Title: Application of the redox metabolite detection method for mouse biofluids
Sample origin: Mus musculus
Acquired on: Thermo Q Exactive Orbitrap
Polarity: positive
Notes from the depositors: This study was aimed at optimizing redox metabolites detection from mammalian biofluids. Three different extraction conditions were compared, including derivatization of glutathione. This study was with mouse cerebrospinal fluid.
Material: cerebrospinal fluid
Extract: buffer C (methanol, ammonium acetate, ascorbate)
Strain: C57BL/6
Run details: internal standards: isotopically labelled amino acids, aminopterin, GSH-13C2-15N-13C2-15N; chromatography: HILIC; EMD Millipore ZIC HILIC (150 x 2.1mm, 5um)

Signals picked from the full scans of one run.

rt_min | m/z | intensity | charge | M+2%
0.07 | 74.096 | 3.9e7 | - | -
0.14 | 130.159 | 1.8e6 | - | -
0.19 | 74.094 | 2.1e5 | - | -
0.27 | 114.091 | 7.7e5 | - | -
0.29 | 130.159 | 1.8e6 | - | -
0.32 | 74.096 | 3.1e7 | - | -
0.49 | 75.100 | 9.4e5 | - | -
0.57 | 74.096 | 2.1e7 | - | -
0.64 | 74.096 | 2.1e7 | - | -
0.74 | 130.159 | 2.2e6 | - | -
0.80 | 74.096 | 1.8e7 | - | -
1.05 | 74.096 | 1.6e7 | - | -
1.05 | 130.159 | 3.0e6 | - | -
1.15 | 114.091 | 6.0e5 | - | -
1.17 | 130.159 | 2.9e6 | - | -
1.17 | 102.128 | 7.4e5 | - | -
1.27 | 114.091 | 5.7e5 | - | -
1.30 | 74.096 | 1.4e7 | - | -
1.30 | 130.159 | 2.7e6 | - | -
1.30 | 102.128 | 7.6e5 | - | -
1.60 | 74.096 | 1.0e7 | - | -
1.68 | 130.159 | 1.3e6 | - | -
1.70 | 74.098 | 1.4e5 | - | -
1.83 | 237.196 | 2.5e5 | - | -
1.85 | 75.100 | 4.5e5 | - | -
1.93 | 393.285 | 5.0e6 | 1 | 3
1.93 | 449.348 | 4.5e6 | 1 | 4
1.93 | 376.259 | 1.8e6 | 1 | 3
1.93 | 421.317 | 1.6e6 | 1 | 3
1.95 | 304.175 | 1.3e6 | 1 | -
1.95 | 75.100 | 4.9e5 | - | -
1.95 | 332.206 | 4.7e5 | 1 | -
1.95 | 287.148 | 3.0e5 | 1 | -
2.05 | 74.096 | 7.3e6 | - | -
2.05 | 115.112 | 1.2e5 | - | -
2.08 | 191.164 | 1.5e6 | 1 | 4
2.10 | 228.195 | 8.6e5 | 1 | -
2.10 | 219.122 | 6.9e5 | 1 | -
2.10 | 387.129 | 6.2e5 | 1 | -
2.10 | 264.180 | 2.4e5 | - | -
2.10 | 273.253 | 1.6e5 | - | -
2.10 | 214.180 | 1.5e5 | - | -
2.10 | 177.148 | 1.4e5 | - | -
2.13 | 113.060 | 9.8e5 | 1 | -
2.13 | 236.149 | 4.0e5 | 1 | -
2.13 | 217.107 | 1.6e5 | - | -
2.15 | 365.300 | 2.1e5 | 1 | -
2.18 | 238.099 | 7.5e7 | 1 | 33
2.18 | 125.015 | 1.3e6 | 1 | 29
2.18 | 239.097 | 3.3e5 | - | -
2.18 | 220.088 | 3.2e5 | 1 | 29
2.18 | 74.098 | 1.3e5 | - | -
2.20 | 179.062 | 4.8e5 | 1 | 38
2.20 | 238.109 | 3.0e5 | - | -
2.20 | 216.195 | 1.6e5 | - | -
2.25 | 226.180 | 1.1e6 | 1 | -
2.25 | 244.190 | 8.9e5 | 1 | -
2.25 | 289.248 | 3.7e5 | 1 | -
2.28 | 74.096 | 9.0e6 | - | -
2.28 | 207.057 | 1.3e6 | 1 | 34
2.30 | 224.083 | 5.1e6 | 1 | 32
2.30 | 388.253 | 1.5e5 | - | -
2.30 | 222.068 | 1.4e5 | - | -
2.35 | 117.091 | 2.2e5 | - | -
2.35 | 212.164 | 1.7e5 | - | -
2.38 | 135.101 | 3.5e6 | 1 | -
2.38 | 152.128 | 3.3e5 | - | -
2.38 | 89.060 | 3.2e5 | - | -
2.38 | 254.094 | 2.7e5 | - | -
2.38 | 344.227 | 2.2e5 | - | -
2.38 | 249.134 | 2.0e5 | - | -
2.38 | 73.065 | 2.0e5 | - | -
2.38 | 156.138 | 1.2e5 | - | -
2.40 | 347.084 | 4.0e5 | 1 | -
2.40 | 300.201 | 2.4e5 | - | -
2.40 | 283.174 | 1.4e5 | - | -
2.43 | 199.107 | 1.3e5 | - | -
2.45 | 239.066 | 6.4e7 | 1 | 1
2.45 | 325.102 | 6.8e6 | 1 | 2
2.45 | 238.082 | 6.5e6 | 1 | -
2.45 | 192.159 | 3.5e6 | 1 | -
2.45 | 149.071 | 2.9e6 | 1 | -
2.45 | 195.076 | 1.9e6 | 1 | -
2.45 | 343.113 | 1.0e6 | 1 | -
2.45 | 133.076 | 7.4e5 | - | -
2.45 | 400.243 | 6.7e5 | 1 | -
2.45 | 151.086 | 5.5e5 | - | -
2.45 | 405.140 | 5.1e5 | 1 | -
2.45 | 177.066 | 4.6e5 | - | -
2.45 | 198.149 | 3.8e5 | - | -
2.45 | 370.160 | 3.8e5 | 1 | -
2.45 | 240.063 | 3.7e5 | - | -
2.45 | 341.097 | 3.0e5 | - | -
2.45 | 220.071 | 2.3e5 | 1 | -
2.45 | 120.068 | 2.1e5 | - | -
2.45 | 256.175 | 1.9e5 | - | -
2.45 | 121.076 | 1.8e5 | - | -
2.45 | 216.159 | 1.7e5 | - | -
2.45 | 309.253 | 1.4e5 | 1 | -
2.45 | 279.096 | 1.3e5 | - | -
